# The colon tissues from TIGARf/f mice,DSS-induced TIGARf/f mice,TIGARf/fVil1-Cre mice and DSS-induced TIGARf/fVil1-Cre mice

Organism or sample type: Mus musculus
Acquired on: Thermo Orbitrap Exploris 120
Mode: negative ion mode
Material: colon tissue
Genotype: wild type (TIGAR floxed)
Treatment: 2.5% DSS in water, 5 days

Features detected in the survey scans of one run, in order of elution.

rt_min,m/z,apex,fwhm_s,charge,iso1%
1.02,631.3113,1.4e5,2,-,-
1.02,243.0333,1.2e5,1,-,-
1.03,241.0871,6.0e5,2,-,-
1.03,213.0153,3.6e5,5,-,-
1.03,161.0356,1.8e5,2,-,-
1.03,152.0353,8.5e5,2,-,-
1.03,243.1026,3.5e5,2,-,-
1.03,379.2484,3.2e5,2,-,-
1.03,397.2590,3.2e5,2,-,-
1.03,534.1980,3.1e5,2,-,-
1.03,170.9791,2.6e5,1,-,-
1.03,735.3040,2.0e5,1,-,-
1.03,337.0388,1.9e5,5,-,-
1.03,351.1216,1.3e5,1,-,-
1.03,271.1550,1.3e5,2,-,-
1.03,320.9971,1.2e5,5,-,-
1.03,533.3844,1.2e5,1,-,-
1.04,165.0409,5.3e5,2,-,-
1.04,385.1652,5.2e5,3,1,26
1.04,281.1429,3.7e5,2,-,-
1.04,124.0016,2.3e5,7,-,-
1.04,135.0448,2.2e5,2,-,-
1.04,149.0096,2.1e5,2,-,-
1.04,102.0098,1.7e5,7,-,-
1.04,116.9725,1.6e5,7,-,-
1.04,261.0073,1.5e5,2,-,-
1.04,377.1391,1.3e5,1,-,-
1.04,697.1772,9.8e5,1,1,37
1.04,449.1734,9.6e5,2,1,25
1.04,529.3049,7.5e5,1,1,27
1.04,233.9714,7.2e5,2,-,-
1.04,317.1610,5.0e5,2,-,-
1.04,470.3230,3.6e5,8,1,31
1.04,680.1622,3.5e5,1,1,31
1.04,172.9579,3.1e5,9,-,-
1.04,291.0910,2.7e5,2,-,-
1.04,700.1517,2.3e5,2,1,35
1.04,149.0608,2.2e5,4,-,-
1.04,459.2020,2.2e5,2,-,-
1.04,358.9454,2.2e5,6,-,-
1.04,154.0146,2.1e5,2,-,-
1.04,439.3175,1.9e5,5,-,-
1.04,669.4371,1.9e5,2,-,-
1.04,255.0097,1.7e5,1,-,-
1.04,479.2830,1.6e5,1,-,-
1.04,144.8664,1.5e5,5,-,-
1.04,183.1390,1.5e5,5,-,-
1.04,673.1331,1.4e5,1,-,-
1.05,323.1687,5.2e5,6,-,-
1.05,185.1547,3.6e5,3,-,-
1.05,467.3488,3.4e5,10,-,-
1.05,442.2913,2.4e5,4,-,-
1.05,240.1030,2.1e5,1,-,-
1.05,276.9432,2.0e5,5,-,-
1.05,218.8766,2.0e5,5,-,-
1.05,367.0327,1.9e5,2,-,-
1.05,271.9405,1.7e5,6,-,-
1.05,499.3579,1.7e5,7,-,-
1.05,170.8332,1.6e5,4,-,-
1.05,435.1514,1.6e5,1,-,-
1.05,440.9485,1.4e5,5,-,-
1.05,176.0717,1.4e5,5,-,-
1.05,496.3832,1.4e5,7,-,-
1.05,136.0166,1.3e5,2,-,-
1.05,227.1078,2.3e5,1,-,-
1.05,296.9800,2.3e5,2,-,-
1.05,435.3592,1.8e5,8,-,-
1.05,294.0055,1.7e5,2,-,-
1.05,170.0281,1.7e5,1,-,-
1.05,507.2879,1.3e5,2,-,-
1.06,421.1408,2.8e5,2,-,-
1.06,179.0238,1.9e5,3,-,-
1.06,469.0291,1.6e5,6,-,-
1.06,283.1105,6.4e5,1,1,19
1.06,283.1374,5.2e5,3,1,20
1.06,475.3426,4.4e5,1,1,30
1.06,428.1703,4.3e5,1,1,25
1.06,475.2612,3.1e5,2,1,33
1.06,333.1560,2.8e5,2,-,-
1.06,225.9267,2.3e5,5,-,-
1.06,489.2773,1.8e5,2,1,43
1.06,335.0231,1.8e5,1,-,-
1.06,235.0828,1.6e5,2,-,-
1.06,225.9945,1.3e5,5,-,-
1.07,144.0455,7.3e5,2,-,-
1.07,387.0256,4.3e5,7,-,-
1.07,515.3370,3.9e5,2,1,38
1.07,168.0302,2.1e5,3,-,-
1.07,559.2915,1.6e5,2,-,-
1.07,433.3159,1.5e5,2,-,-
1.07,448.1740,6.3e5,1,-,-
1.07,387.3264,4.2e5,1,1,37
1.07,385.2355,3.5e5,2,1,23
1.07,385.3107,3.4e5,2,1,26
1.07,208.0728,2.6e5,1,-,-
1.07,335.1471,1.9e5,6,-,-
1.08,253.1438,1.1e6,7,1,13
1.08,153.0227,6.1e5,2,-,-
1.08,428.1848,5.6e5,2,1,38
1.08,421.1559,3.6e5,2,-,-
